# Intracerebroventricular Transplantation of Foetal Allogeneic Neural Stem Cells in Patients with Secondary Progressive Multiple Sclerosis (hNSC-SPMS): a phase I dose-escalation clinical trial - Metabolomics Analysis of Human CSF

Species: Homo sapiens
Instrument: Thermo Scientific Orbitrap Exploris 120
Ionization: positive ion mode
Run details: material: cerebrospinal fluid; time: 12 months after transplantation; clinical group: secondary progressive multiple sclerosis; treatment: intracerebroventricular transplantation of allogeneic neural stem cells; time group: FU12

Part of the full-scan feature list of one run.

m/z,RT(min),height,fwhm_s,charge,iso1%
95.0606,2.94,9.7e4,2,-,-
101.0712,2.94,9.0e4,2,-,-
809.0844,2.94,9.0e4,7,-,-
97.0762,2.94,8.2e4,2,-,-
166.0975,2.94,7.6e4,3,-,-
383.2042,2.94,7.4e4,5,-,-
88.0758,2.94,6.9e4,15,-,-
184.9855,2.94,6.8e4,6,-,-
82.0527,2.94,6.6e4,2,-,-
630.1934,2.94,6.1e4,6,-,-
734.5700,2.94,5.9e4,4,-,-
298.0819,2.94,5.5e4,5,-,-
269.2112,2.94,5.3e4,7,-,-
299.0794,2.94,5.1e4,5,-,-
376.3187,2.94,5.6e5,3,1,26
799.1623,2.94,3.7e5,3,1,65
102.1279,2.94,2.0e5,22,-,-
566.8889,2.94,1.3e5,9,-,-
171.1491,2.94,8.6e4,7,-,-
540.8896,2.94,8.3e4,6,-,-
100.0759,2.94,7.5e4,7,-,-
924.2703,2.94,6.4e4,2,-,-
218.9197,2.94,5.6e4,6,-,-
431.9173,2.94,5.2e4,8,-,-
229.1410,2.94,5.2e4,4,-,-
103.9555,2.95,8.4e5,5,-,-
702.2141,2.95,3.7e5,6,1,59
480.1573,2.95,3.1e5,11,-,-
795.2071,2.95,2.0e5,3,1,75
794.2069,2.95,2.0e5,3,-,-
174.1277,2.95,1.6e5,22,-,-
770.5679,2.95,1.1e5,6,2,102
472.9020,2.95,7.6e4,6,-,-
818.6046,2.95,6.8e4,6,-,-
354.3367,2.95,2.4e5,3,1,26
840.1575,2.95,1.9e5,2,1,68
845.1130,2.95,1.2e5,2,1,80
165.1135,2.95,5.9e4,6,-,-
711.1276,2.95,5.3e4,1,-,-
378.3343,2.96,7.4e4,2,-,-
614.1430,2.96,3.4e5,1,1,50
145.9792,2.96,2.6e5,7,-,-
597.1168,2.96,9.4e4,1,-,-
635.1484,2.96,8.9e4,7,1,50
619.0986,2.97,3.9e5,2,1,52
687.1666,2.97,1.8e5,2,1,59
589.4292,2.97,1.1e5,2,1,38
584.4738,2.97,9.7e4,4,-,-
769.5605,2.97,9.1e4,6,-,-
87.0918,2.97,1.4e5,2,-,-
294.9389,2.97,2.9e5,9,-,-
785.0857,2.97,7.1e4,6,-,-
429.0887,2.98,5.0e5,1,1,26
545.4028,2.98,1.8e5,3,1,33
540.4475,2.98,1.7e5,3,1,27
796.5818,2.98,1.6e5,6,-,-
732.2250,2.98,1.2e5,2,-,-
775.1570,2.98,9.9e4,4,1,61
813.6210,2.98,8.6e4,6,-,-
686.1878,2.98,7.9e4,3,-,-
357.0493,2.98,7.6e4,2,-,-
213.1417,2.98,6.6e4,22,-,-
124.0871,2.98,5.8e5,1,-,-
113.0711,2.98,4.1e5,1,-,-
447.0996,2.98,3.6e5,1,1,29
725.1228,2.98,1.9e5,1,1,44
731.1315,2.98,1.1e5,2,1,73
685.1876,2.98,9.7e4,5,-,-
733.2252,2.98,9.2e4,1,1,45
799.1827,2.98,7.6e4,3,-,-
746.5704,2.98,6.4e4,10,-,-
730.2088,2.98,5.9e4,2,-,-
792.2278,2.99,1.2e5,3,1,79
797.0847,2.99,6.8e4,7,-,-
329.1596,2.99,1.1e5,19,-,-
297.2901,2.99,9.6e4,2,-,-
100.1123,2.99,7.3e4,22,-,-
501.3767,3.00,3.4e5,2,1,29
797.1832,3.00,2.2e5,3,1,50
496.4212,3.00,2.2e5,2,1,22
608.8772,3.00,6.0e4,6,-,-
796.6216,3.00,5.6e4,9,-,-
812.6154,3.00,1.3e5,21,-,-
614.1432,3.00,1.3e5,2,-,-
770.0624,3.00,1.1e5,5,-,-
270.9778,3.00,9.8e4,7,-,-
784.0778,3.00,9.2e4,6,-,-
797.5890,3.00,7.5e4,6,2,54
820.0766,3.00,7.4e4,4,-,-
769.5937,3.00,6.7e4,8,-,-
352.8976,3.00,5.6e4,8,-,-
944.5569,3.00,5.1e4,6,-,-
457.3502,3.01,8.2e5,2,1,23
247.1666,3.01,2.8e5,24,-,-
452.3948,3.01,2.4e5,2,1,20
619.0985,3.01,2.3e5,2,1,54
170.0964,3.01,1.0e5,22,-,-
794.0616,3.01,9.9e4,2,-,-
158.0964,3.01,9.7e4,7,-,-
482.1539,3.01,6.7e4,8,-,-
771.5737,3.01,6.6e4,6,2,76
597.1169,3.01,5.9e4,2,-,-
103.9555,3.01,7.0e5,2,-,-
413.3239,3.02,6.6e5,2,1,24
408.3684,3.02,3.0e5,2,1,21
842.1565,3.02,9.2e4,4,1,56
845.1133,3.02,1.3e5,4,1,69
455.3345,3.02,1.2e5,1,-,-
695.0968,3.02,7.6e4,3,-,-
427.2206,3.02,5.7e4,8,-,-
265.2526,3.02,1.8e5,1,-,-
247.2421,3.02,5.4e4,2,-,-
369.2976,3.03,4.5e5,2,1,22
364.3423,3.03,1.1e5,4,-,-
114.0735,3.04,5.9e5,2,-,-
523.0977,3.04,5.4e5,2,1,39
725.0995,3.04,2.1e5,2,1,50
579.1060,3.04,1.5e5,4,1,42
613.1480,3.04,1.3e5,2,-,-
475.0037,3.04,9.6e4,1,1,43
639.1011,3.04,8.6e4,2,-,-
618.1535,3.04,8.0e4,1,-,-
546.1138,3.04,7.2e4,2,-,-
507.0663,3.04,6.7e4,1,-,-
619.1537,3.04,5.2e4,1,-,-
657.1119,3.04,4.9e5,2,1,44
840.1578,3.04,1.8e5,4,1,68
794.6056,3.04,1.3e5,16,-,-
706.1727,3.04,1.3e5,2,-,-
563.0749,3.04,8.5e4,2,1,45
325.2715,3.04,5.2e4,3,-,-
711.1283,3.05,2.4e5,1,1,51
788.6085,3.05,1.8e5,14,1,30
764.1599,3.05,1.6e5,1,1,66
573.1473,3.05,7.6e4,2,-,-
568.1920,3.05,6.5e4,2,-,-
769.1152,3.05,5.3e4,2,-,-
799.1625,3.05,4.8e5,3,1,63
794.2070,3.05,3.0e5,3,1,70
727.1436,3.05,1.0e5,2,1,58
762.1810,3.05,9.2e4,3,1,65
745.1544,3.06,2.8e5,3,1,65
778.2118,3.06,1.1e5,3,-,-
779.2121,3.06,9.5e4,2,1,67
744.1757,3.06,5.2e4,2,1,43
836.1241,3.06,5.2e4,2,1,36
103.9555,3.06,6.1e5,4,-,-
783.1676,3.06,2.7e5,3,1,59
793.5597,3.06,7.4e4,12,-,-
769.5600,3.06,7.1e4,4,-,-
110.5218,3.06,5.3e4,1,-,-
124.0870,3.07,4.1e5,1,-,-
83.0605,3.07,1.5e5,2,-,-
163.0978,3.07,5.3e4,2,-,-
695.0968,3.08,1.4e5,2,1,52
566.8889,3.08,1.0e5,12,-,-
540.8897,3.08,6.9e4,11,-,-
496.4211,3.08,6.7e4,1,-,-
771.5741,3.08,5.9e4,11,2,66
619.0986,3.08,5.4e5,2,1,45
614.1432,3.08,3.5e5,2,1,43
782.0610,3.08,2.2e5,11,1,53
501.3766,3.08,1.3e5,1,-,-
808.0768,3.08,1.3e5,12,-,-
770.0624,3.08,8.2e4,10,2,123
690.1413,3.08,8.0e4,2,1,64
797.0847,3.08,7.2e4,6,1,57
821.5895,3.08,6.5e4,2,-,-
634.8764,3.08,5.8e4,3,-,-
785.0854,3.08,5.3e4,11,-,-
294.9390,3.09,3.1e5,11,-,-
498.9015,3.09,2.1e5,11,-,-
795.0691,3.09,1.9e5,12,2,112
387.1326,3.09,2.2e5,2,1,21
369.1221,3.09,8.2e4,2,-,-
457.3502,3.10,2.1e5,2,-,-
308.2949,3.10,1.9e5,2,1,21
597.1168,3.10,8.9e4,2,-,-
598.1170,3.10,6.1e4,2,-,-
226.1802,3.11,8.9e5,2,1,14
228.1958,3.11,7.3e5,2,1,15
845.1134,3.11,3.7e5,2,1,76
840.1580,3.11,3.1e5,2,1,76
395.3632,3.11,2.1e5,2,1,26
209.1536,3.11,2.0e5,2,-,-
212.2009,3.11,1.9e5,1,-,-
208.1696,3.11,1.7e5,2,-,-
244.1908,3.11,1.5e5,2,-,-
237.0800,3.11,1.1e5,2,-,-
198.1852,3.11,1.0e5,2,-,-
250.1777,3.11,1.0e5,2,-,-
399.3947,3.11,1.0e5,2,-,-
173.1324,3.11,1.0e5,2,-,-
191.1430,3.11,9.8e4,2,-,-
661.4504,3.11,9.2e4,1,-,-
498.1661,3.11,9.1e4,2,-,-
515.1025,3.11,8.2e4,2,-,-
656.4952,3.11,7.2e4,1,-,-
729.6487,3.11,7.0e4,1,-,-
449.1138,3.11,5.9e4,1,-,-
209.1773,3.11,5.7e4,1,-,-
516.1026,3.11,5.3e4,1,-,-
413.3239,3.11,2.6e5,2,1,27
154.9902,3.11,1.1e5,22,-,-
820.5830,3.11,8.6e4,9,-,-
444.3063,3.11,6.9e4,2,-,-
447.0996,3.11,4.7e5,1,1,33
429.0888,3.11,3.5e5,2,1,31
105.9537,3.11,3.0e5,4,-,-
807.0693,3.11,1.4e5,11,-,-
784.0781,3.11,1.1e5,7,-,-
472.9021,3.11,7.0e4,11,-,-
79.0292,3.11,6.2e4,3,-,-
455.3345,3.12,8.2e5,2,1,22
80.0495,3.12,6.0e5,21,-,-
469.0813,3.12,1.3e5,2,-,-
158.9641,3.12,6.6e5,14,-,-
103.9555,3.12,6.3e5,2,-,-
617.4240,3.12,1.6e5,2,1,41
612.4686,3.12,1.5e5,1,1,27
216.9227,3.12,1.2e5,14,-,-
369.2976,3.13,2.5e5,2,-,-
364.3421,3.13,5.9e4,1,-,-
552.1971,3.13,2.9e5,2,1,37
859.1653,3.13,1.6e5,2,1,62
135.0030,3.13,1.4e5,14,-,-
579.1061,3.13,8.1e4,5,1,43
113.0711,3.14,5.3e5,1,-,-
83.0605,3.14,4.1e5,2,-,-
709.1485,3.14,2.2e5,4,1,64
568.4423,3.14,2.0e5,1,1,29
87.0918,3.14,1.8e5,1,-,-
89.5068,3.14,1.4e5,22,-,-
781.1883,3.14,1.2e5,4,1,67
776.2328,3.14,1.2e5,2,1,53
771.0700,3.14,1.1e5,8,-,-
557.1528,3.14,9.5e4,2,1,43
101.0712,3.14,8.5e4,2,-,-
854.2100,3.14,8.4e4,2,-,-
857.2072,3.14,6.9e4,3,1,41
704.1930,3.14,6.8e4,1,-,-
124.0871,3.14,4.4e5,2,-,-
573.3976,3.14,4.4e5,1,1,28
800.1630,3.14,7.8e4,3,-,-
675.4237,3.14,6.1e4,2,1,43
110.5219,3.14,6.0e4,6,-,-
815.5528,3.14,5.6e4,2,-,-
103.9555,3.15,6.0e5,1,-,-
524.4160,3.15,2.0e5,2,1,34
529.3715,3.15,7.3e5,1,1,31
521.2036,3.15,3.9e5,2,1,44
627.1192,3.15,5.2e4,5,-,-
480.3897,3.16,1.5e5,2,1,36
543.3873,3.16,6.1e4,1,-,-
228.1958,3.16,5.1e5,2,1,14
226.1802,3.16,3.1e5,2,1,15
244.1907,3.16,3.0e5,1,1,12
87.0918,3.16,9.1e4,1,-,-
250.1777,3.16,6.9e4,1,-,-
198.1852,3.16,5.4e4,1,-,-
173.1325,3.16,5.1e4,1,-,-
441.3188,3.17,7.1e5,2,1,26
408.3086,3.17,4.8e5,1,1,24
436.3634,3.17,1.4e5,1,1,29
597.1166,3.17,1.1e5,2,1,58
499.3609,3.17,1.0e5,2,-,-
209.1536,3.17,8.9e4,2,-,-
208.1695,3.17,6.5e4,1,-,-
455.3346,3.18,1.8e5,2,1,20
103.9555,3.18,5.0e5,4,-,-
397.2925,3.18,1.8e5,2,1,20
571.1680,3.18,1.5e5,2,1,45
124.0871,3.19,3.4e5,1,-,-
912.1980,3.19,1.9e5,3,1,73
917.1529,3.19,9.5e4,3,1,76
411.3084,3.19,7.2e4,2,-,-
649.1454,3.19,5.3e4,2,-,-
809.0843,3.20,8.3e4,12,-,-
113.0711,3.21,3.7e5,1,-,-
124.0871,3.21,3.1e5,1,-,-
83.0605,3.21,2.7e5,1,-,-
182.9851,3.21,1.2e5,22,-,-
87.0918,3.21,9.2e4,1,-,-
597.1167,3.21,8.8e4,3,1,55
635.0727,3.21,8.8e4,1,1,44
334.3106,3.21,2.3e5,2,1,25
608.8773,3.21,6.0e4,11,-,-
841.1580,3.21,5.7e4,1,1,78
105.9537,3.22,2.3e5,5,-,-
840.1580,3.22,5.3e4,2,-,-
352.8977,3.22,5.1e4,12,-,-
845.1132,3.22,7.3e4,2,-,-
521.2036,3.23,1.3e5,2,1,40
709.1485,3.23,7.3e4,2,1,50
859.1648,3.23,1.1e5,4,1,80
800.1634,3.23,9.7e4,2,1,64
935.1632,3.23,5.1e4,2,1,81
248.1476,3.24,8.2e4,2,-,-
140.0683,3.24,1.9e5,2,-,-
797.3797,3.24,1.1e5,2,1,68
267.2682,3.24,5.6e4,2,-,-
479.3709,3.24,1.2e5,1,1,27
639.1011,3.24,9.4e4,2,1,61
725.0991,3.24,5.6e4,2,1,50
635.1302,3.25,6.2e5,1,1,58
630.1747,3.25,6.0e5,2,1,44
763.0840,3.25,2.3e5,2,1,63
703.1175,3.25,1.9e5,2,1,61
657.1126,3.25,1.3e5,2,1,39
717.0788,3.25,5.9e4,1,1,70
783.1673,3.25,2.9e5,2,1,69
655.1043,3.25,1.2e5,2,1,53
87.0918,3.25,1.1e5,1,-,-
778.2122,3.25,8.0e4,2,-,-
779.2121,3.25,6.6e4,1,1,68
861.1633,3.25,6.0e4,4,1,53
785.0656,3.25,5.8e4,2,-,-
669.2415,3.26,6.2e5,2,1,54
664.2861,3.26,4.3e5,3,1,54
334.3106,3.26,1.6e5,2,-,-
124.0871,3.26,6.3e5,1,-,-
113.0711,3.26,5.6e5,1,-,-
103.9555,3.26,4.0e5,2,-,-
83.0605,3.26,3.6e5,2,-,-
667.1769,3.26,2.1e5,3,1,69
101.0711,3.26,8.0e4,2,-,-
165.1136,3.26,6.2e4,2,-,-
931.2049,3.26,5.6e4,4,1,75
114.0735,3.27,1.9e5,3,-,-
710.1679,3.27,6.3e4,3,-,-
702.2141,3.27,7.2e5,2,1,63
147.9837,3.27,3.5e5,3,-,-
595.1377,3.27,2.9e5,5,-,-
775.1567,3.27,1.8e5,2,1,45
729.1511,3.27,5.2e4,1,-,-
110.0202,3.28,5.7e5,23,-,-
618.1195,3.28,2.4e5,2,1,55
217.1046,3.28,9.9e4,2,-,-
110.5219,3.28,6.1e4,1,-,-
858.1859,3.28,5.7e4,2,-,-
281.0519,3.29,3.2e5,2,-,-
357.0666,3.30,9.1e5,2,1,20
322.0778,3.30,3.8e5,2,-,-
704.1365,3.30,3.8e5,3,1,47
769.1250,3.30,3.6e5,3,1,74
242.0738,3.30,3.1e5,2,-,-
665.0884,3.30,2.4e5,2,-,-
856.5831,3.30,2.2e5,2,-,-
225.0430,3.30,2.0e5,2,-,-
281.0470,3.30,1.8e5,2,-,-
207.0320,3.30,1.7e5,2,-,-
832.5836,3.30,8.4e5,2,-,-
308.0257,3.30,6.5e5,2,-,-
429.0887,3.30,6.5e5,2,-,-
618.1278,3.30,6.1e5,2,1,60
617.1195,3.30,5.7e5,3,-,-
299.0618,3.30,5.4e5,3,-,-
373.0808,3.30,2.2e5,3,-,-
249.0585,3.30,1.9e5,2,-,-
300.0612,3.30,1.5e5,2,-,-
299.0793,3.30,1.2e5,3,-,-
282.0505,3.30,1.2e5,3,-,-
264.0902,3.31,4.1e5,2,-,-
167.0554,3.31,4.0e5,2,-,-
190.0714,3.31,2.8e5,2,-,-
149.0449,3.31,2.0e5,2,-,-
691.1095,3.31,1.8e5,2,-,-
356.0689,3.31,8.3e5,3,-,-
654.2103,3.31,4.1e5,4,1,42
375.0949,3.31,1.9e5,3,-,-
130.1591,3.31,1.8e5,4,-,-
270.9778,3.31,1.3e5,3,-,-
659.2255,3.32,4.0e5,3,1,35
80.0370,3.32,2.8e5,5,-,-
795.0679,3.32,2.3e5,2,2,109
359.0285,3.32,1.7e5,3,-,-
298.0819,3.32,1.4e5,3,-,-
73.0465,3.32,1.4e5,3,-,-
614.1438,3.32,7.2e5,3,-,-
382.0445,3.32,1.7e5,3,-,-
708.1703,3.33,2.7e5,2,1,58
447.0997,3.33,2.1e5,1,-,-
876.5702,3.33,2.0e5,4,-,-
102.1279,3.33,1.8e5,2,-,-
79.0291,3.33,1.5e5,4,-,-
781.0537,3.33,1.1e5,2,-,-
80.0495,3.33,5.1e5,2,-,-
702.2141,3.33,3.4e5,2,1,43
686.1828,3.33,2.5e5,2,1,60
114.0735,3.33,2.4e5,2,-,-
794.5670,3.33,2.3e5,3,-,-
158.0964,3.33,1.1e5,2,-,-
667.1768,3.33,1.0e5,2,1,32
554.1762,3.33,7.3e5,3,1,40
103.9555,3.33,2.9e5,1,-,-
912.1987,3.33,1.4e5,1,1,89
69.0446,3.33,1.3e5,7,-,-
782.0609,3.33,1.2e5,2,-,-
719.2058,3.33,8.1e4,1,-,-
100.0759,3.33,7.1e4,1,-,-
